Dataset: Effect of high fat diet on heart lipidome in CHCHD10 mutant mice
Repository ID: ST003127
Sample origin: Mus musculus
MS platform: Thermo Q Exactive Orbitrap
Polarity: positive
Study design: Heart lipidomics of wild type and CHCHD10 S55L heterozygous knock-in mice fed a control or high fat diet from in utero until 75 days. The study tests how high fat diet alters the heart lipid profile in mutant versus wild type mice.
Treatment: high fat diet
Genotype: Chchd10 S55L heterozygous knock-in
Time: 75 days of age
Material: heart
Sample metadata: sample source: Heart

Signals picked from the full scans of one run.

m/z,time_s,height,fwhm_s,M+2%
771.5723,962,5.1e6,15,-
627.5348,962,1.4e6,13,-
864.6194,964,1.0e6,24,-
750.5599,964,8.2e5,7,-
816.5893,964,7.2e5,12,-
569.5408,965,1.9e6,13,-
904.5890,965,9.5e5,17,-
847.5337,965,8.5e5,10,-
764.5529,966,2.3e6,16,-
814.5359,966,1.7e6,13,-
480.5494,966,9.4e5,10,-
602.5197,966,4.5e5,6,-
772.5767,967,1.5e6,12,-
388.3416,967,7.0e5,20,-
628.5372,967,4.2e5,19,-
850.6061,968,7.6e5,8,-
888.5674,968,6.1e5,13,-
802.5955,969,1.8e6,9,-
780.5551,969,1.1e6,20,-
914.5327,969,1.0e6,14,-
599.5019,969,1.0e6,9,-
762.5025,971,5.4e6,13,-
911.5614,971,4.0e6,13,-
778.4778,971,9.7e5,10,-
784.4866,971,8.7e5,8,-
905.5905,971,4.6e5,10,-
933.5449,972,3.6e6,12,24
870.5373,972,2.5e6,14,24
765.5610,972,1.2e6,10,-
841.5572,972,1.0e6,17,-
716.5589,972,9.0e5,13,-
776.5811,972,8.0e5,13,-
939.5408,972,7.8e5,13,-
955.5254,972,7.5e5,6,-
949.5135,972,5.8e5,9,-
842.0620,972,5.2e5,9,-
576.4654,972,3.0e5,8,-
714.5071,973,1.4e6,12,-
696.4943,973,9.5e5,10,-
882.5965,973,9.2e5,12,-
826.5953,973,4.3e5,9,-
890.6335,973,4.2e5,8,-
947.5776,973,4.1e5,8,-
873.5421,973,2.4e5,8,-
794.5091,974,4.2e6,10,16
810.4798,974,6.5e5,7,-
915.5369,974,4.4e5,9,-
820.5231,974,4.1e5,10,-
922.5805,974,3.9e5,9,-
778.5735,975,1.7e6,12,-
884.6113,975,1.4e6,12,19
778.5372,975,5.0e5,13,-
816.4876,975,4.3e5,8,-
553.3888,975,3.2e5,9,-
767.5373,975,2.8e5,13,-
775.5393,976,7.1e5,13,-
445.3675,976,3.3e5,21,-
697.4997,976,3.1e5,6,-
815.5753,976,3.0e5,6,-
744.4937,978,1.4e6,9,-
814.5714,978,2.8e5,8,-
728.5185,979,4.8e6,9,19
862.6222,979,5.6e5,10,-
828.6094,979,5.5e5,9,-
718.5358,979,4.6e5,10,-
777.0546,979,4.5e5,8,-
338.3411,979,3.4e5,9,-
768.5485,979,2.9e5,15,-
742.5299,980,5.7e6,21,-
522.5972,980,1.5e6,13,-
810.5359,980,1.4e6,7,-
722.5471,980,1.0e6,9,-
787.5265,980,9.8e5,10,-
880.5810,980,7.3e5,24,-
912.6362,980,5.2e5,8,-
802.4897,980,3.9e5,9,-
804.5154,980,2.7e5,8,-
1076.8403,981,1.6e6,6,-
726.0586,981,1.2e6,8,-
804.5892,981,7.5e5,12,-
685.5643,981,5.0e5,8,-
816.5476,983,5.2e5,9,-
1119.8270,983,4.9e5,3,-
730.0307,983,4.0e5,7,-
818.5669,983,3.7e5,9,-
796.5838,984,2.7e6,14,-
789.0311,984,5.5e5,6,-
812.5415,986,1.6e6,10,-
818.6061,986,9.4e5,8,-
752.5205,986,7.9e5,12,-
704.4767,986,6.6e5,10,-
429.3722,986,5.4e5,8,-
276.9331,986,3.8e5,9,-
880.5061,987,1.3e6,9,-
391.2838,987,6.7e5,28,-
743.5720,987,4.5e5,5,-
794.5668,988,2.8e6,18,-
840.5566,988,1.6e6,13,-
752.5563,988,1.4e6,8,-
721.5855,988,9.0e5,7,-
722.5112,988,5.6e5,10,-
874.4942,989,2.3e6,9,-
840.6221,989,7.9e5,11,-
862.5562,989,7.4e5,5,-
760.6261,990,4.2e6,9,-
740.5575,990,1.1e6,7,-
766.5727,991,2.7e6,15,-
746.5127,991,1.8e6,10,-
754.5336,991,1.4e6,9,-
820.5225,993,5.6e6,8,17
578.5213,993,1.3e6,7,-
937.6680,993,1.1e6,8,-
793.5556,995,1.3e6,6,-
866.6225,995,9.2e5,10,-
599.5018,995,8.6e5,21,-
577.5181,996,2.3e6,13,-
791.5752,997,8.9e5,10,-
733.5902,998,7.1e5,10,-
869.5524,1001,1.2e6,11,-
769.5919,1001,1.2e6,5,-
603.5340,1002,4.1e6,13,-
341.3044,1002,4.0e6,11,-
820.5827,1002,4.0e6,15,-
645.5442,1002,3.0e6,14,-
974.6679,1002,1.7e6,6,-
391.2838,1002,4.9e5,15,-
583.3238,1003,2.3e6,11,-
603.2920,1003,1.8e6,7,-
809.4850,1003,1.5e6,7,-
988.6826,1004,2.8e6,14,-
925.5156,1004,2.6e6,16,-
768.5878,1004,1.8e6,9,-
932.6192,1005,5.9e6,11,-
734.5100,1005,1.7e6,10,-
865.6415,1005,1.4e6,10,-
864.5680,1005,1.2e6,21,-
891.5753,1005,1.1e6,13,-
913.5798,1006,3.2e6,10,-
531.4073,1006,1.7e6,16,-
361.2733,1006,9.7e5,11,-
830.5654,1007,4.4e6,15,-
884.6159,1007,2.0e6,11,-
802.5948,1007,1.2e6,7,-
898.5795,1007,1.2e6,7,-
876.5718,1007,1.0e6,6,-
866.6421,1009,8.9e5,7,-
388.3418,1009,6.5e5,13,-
786.5023,1010,5.7e6,11,19
802.4740,1010,1.5e6,6,-
728.5213,1010,9.4e5,8,-
532.4110,1010,9.1e5,7,-
812.5176,1011,5.5e6,6,-
754.5750,1011,1.2e6,6,-
817.5544,1011,9.1e5,7,-
649.5184,1012,4.8e6,10,-
742.5750,1012,2.0e6,10,-
828.4928,1012,1.3e6,5,-
755.6059,1012,7.7e5,8,-
796.5236,1014,4.2e6,16,-
780.5871,1014,1.2e6,9,-
762.5272,1016,2.4e6,16,-
758.3558,1016,1.1e6,9,-
774.5432,1017,1.9e6,7,-
722.5112,1017,1.9e6,10,-
759.1233,1018,1.3e6,8,-
551.5033,1020,8.4e5,5,-
794.5861,1021,1.9e6,15,-
580.5270,1022,9.0e5,9,-
771.5142,1025,3.6e6,11,-
700.2322,1025,1.7e6,10,-
723.5154,1025,1.6e6,14,-
846.5979,1026,2.5e6,13,-
885.5467,1027,2.7e6,13,-
824.5426,1027,1.1e6,7,-
826.5611,1028,1.7e6,8,-
701.2340,1028,1.4e6,12,-
860.5438,1028,1.3e6,5,-
841.5713,1028,1.1e6,6,-
772.5152,1029,1.4e6,10,-
822.5414,1030,4.5e6,11,-
834.5263,1030,2.8e6,11,-
717.5912,1032,9.5e5,8,-
727.5736,1033,2.9e6,9,-
862.6206,1033,1.1e6,16,-
842.6377,1033,7.4e5,8,-
909.5436,1034,1.5e6,17,-
804.5488,1034,1.3e6,10,-
734.5613,1034,1.1e6,8,-
691.5093,1034,5.8e5,7,-
793.5577,1035,4.2e6,6,-
779.4802,1035,6.4e5,5,-
724.5286,1036,2.1e6,15,-
641.3027,1036,9.2e5,9,-
599.5030,1037,4.6e6,9,-
814.5707,1037,2.1e6,8,-
820.5468,1037,1.6e6,12,-
856.5835,1037,1.5e6,6,-
781.6222,1037,1.0e6,7,-
768.5900,1037,8.5e5,7,-
778.4759,1038,1.1e6,8,-
